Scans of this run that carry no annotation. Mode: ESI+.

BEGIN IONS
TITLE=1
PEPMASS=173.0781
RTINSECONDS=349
128.0708 12
130.0391 9
131.0147 10
131.0310 12
131.9325 9
132.0029 41
149.0025 10
149.9377 9
149.9883 9
150.0154 44
155.1021 6
166.9529 7
167.9504 9
170.0892 12
173.0796 100
END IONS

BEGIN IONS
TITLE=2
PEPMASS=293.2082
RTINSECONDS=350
82.0715 6
99.0409 14
107.0658 6
111.0739 5
127.0755 6
149.0239 7
149.0585 16
149.0933 6
150.9742 8
155.0942 6
158.0755 5
159.0285 6
165.1656 7
183.1488 6
189.1286 6
206.1228 7
217.0774 6
246.1575 6
251.2128 6
257.2307 8
267.1070 7
268.2264 5
271.0793 7
275.2091 9
277.1576 6
277.2138 7
291.1917 7
293.2101 100
END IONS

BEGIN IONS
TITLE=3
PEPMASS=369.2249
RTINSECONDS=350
93.0697 12
125.0184 11
141.0294 11
149.0568 15
159.1149 10
165.0547 10
165.0851 20
179.0623 11
184.1716 10
193.0843 10
193.1205 17
221.1530 18
222.0982 14
237.1135 10
271.1727 10
281.1732 17
288.0983 12
295.1478 11
309.1378 12
309.1743 21
335.1685 12
336.0127 11
341.1626 16
342.1941 13
367.2134 35
367.2550 19
367.3609 17
369.2249 100
END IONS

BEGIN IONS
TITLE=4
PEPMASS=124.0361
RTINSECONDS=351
80.0491 42
100.0335 44
107.0673 100
END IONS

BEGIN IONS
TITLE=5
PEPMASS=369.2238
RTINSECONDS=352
123.1064 7
125.0168 9
139.0412 18
165.0887 7
178.1322 8
191.0227 7
193.1275 8
194.0942 7
197.0812 7
206.2182 7
220.0957 7
221.1157 10
225.1160 8
228.0374 6
235.1652 11
237.1458 7
238.0197 8
253.1375 7
263.1037 7
277.0635 6
277.1379 8
281.1684 19
306.3586 7
351.2434 6
355.2430 6
360.1414 6
367.2099 38
369.2220 100
END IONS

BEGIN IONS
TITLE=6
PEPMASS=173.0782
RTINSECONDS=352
99.0044 5
102.9718 7
106.0253 5
108.9591 7
120.0352 3
131.0314 5
132.0044 6
132.1005 8
140.9478 6
149.9399 10
150.0107 47
167.0031 4
168.0019 6
173.0773 100
END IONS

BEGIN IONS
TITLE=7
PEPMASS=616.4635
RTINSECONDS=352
117.0877 20
135.1276 7
175.1414 10
195.1175 7
199.0629 10
217.0366 10
258.9780 7
262.0707 7
270.9263 7
276.2041 6
291.1803 6
295.2164 8
303.1485 6
309.2060 7
339.2221 9
345.1683 7
369.2297 8
383.1322 8
427.1335 9
430.7590 10
467.0731 6
523.4030 8
541.4091 7
568.4838 6
568.5403 10
599.4407 25
614.0302 7
616.4593 100
END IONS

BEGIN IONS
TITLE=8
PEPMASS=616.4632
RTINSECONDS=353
87.0431 8
117.0901 8
118.0902 9
131.0663 7
163.0026 8
164.9980 9
175.1367 21
183.2103 8
215.0446 8
233.1384 9
245.9305 8
261.9561 10
283.8383 7
287.9386 9
327.7892 9
338.1641 9
350.9182 9
353.2078 9
354.0443 10
381.1763 8
391.9595 10
398.4706 9
400.2255 11
443.8731 8
526.5970 9
599.4432 18
600.4408 9
616.4603 100
END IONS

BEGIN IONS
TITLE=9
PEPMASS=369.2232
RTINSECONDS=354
97.0558 8
123.0431 22
125.0188 27
126.0229 8
133.0300 8
154.0526 9
165.0467 16
205.0704 9
207.1289 18
208.1020 9
221.1154 14
223.0972 12
225.1112 13
235.1650 8
253.1059 14
275.1161 9
281.1276 14
293.2012 8
295.1926 11
305.1633 10
309.2036 11
310.1592 9
335.1316 9
336.9141 8
349.1968 9
358.2297 9
367.1940 41
369.2265 100
END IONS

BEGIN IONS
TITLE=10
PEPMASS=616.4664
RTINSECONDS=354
99.0842 12
117.0881 26
171.0979 12
175.1339 13
231.1359 10
239.0956 10
246.1237 11
256.9559 10
264.9500 10
284.9698 17
286.1043 15
287.9459 10
308.0635 10
340.0910 10
356.1926 12
369.4527 12
379.1858 13
386.1715 10
408.2557 11
449.1321 10
461.2720 10
490.3750 17
523.5819 11
599.4318 17
599.4453 19
600.4305 12
602.4420 12
616.4628 100
END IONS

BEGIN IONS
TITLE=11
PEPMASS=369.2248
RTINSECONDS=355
85.0245 14
85.0908 11
107.0910 12
110.9977 11
122.0343 15
125.0162 11
143.0797 15
151.0738 17
167.0673 21
169.1198 16
181.0674 15
202.0558 17
209.1110 16
219.1732 12
235.1286 14
239.0916 21
254.1174 16
258.9268 16
268.1636 16
282.1395 14
317.0147 11
327.2207 11
327.6508 15
333.0662 12
341.2237 12
345.1693 11
367.2073 26
369.2250 100
END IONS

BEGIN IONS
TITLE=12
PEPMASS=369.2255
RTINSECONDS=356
94.0400 10
125.0192 33
136.0516 13
137.0564 20
151.0753 32
161.0117 11
165.0503 9
165.0888 23
179.1013 9
192.1490 9
193.0833 12
207.1420 12
212.0547 10
221.1528 10
239.0892 11
239.1244 15
267.1581 17
293.1657 11
330.1898 11
338.1405 10
341.1652 17
347.1737 16
353.2185 13
365.0269 9
367.1917 30
367.2119 38
367.2572 21
369.2253 100
END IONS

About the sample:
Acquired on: maXis
Study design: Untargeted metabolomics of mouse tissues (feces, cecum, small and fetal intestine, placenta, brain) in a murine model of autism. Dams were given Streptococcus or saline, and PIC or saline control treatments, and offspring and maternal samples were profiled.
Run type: blank
Data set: CalTech murine model autism study
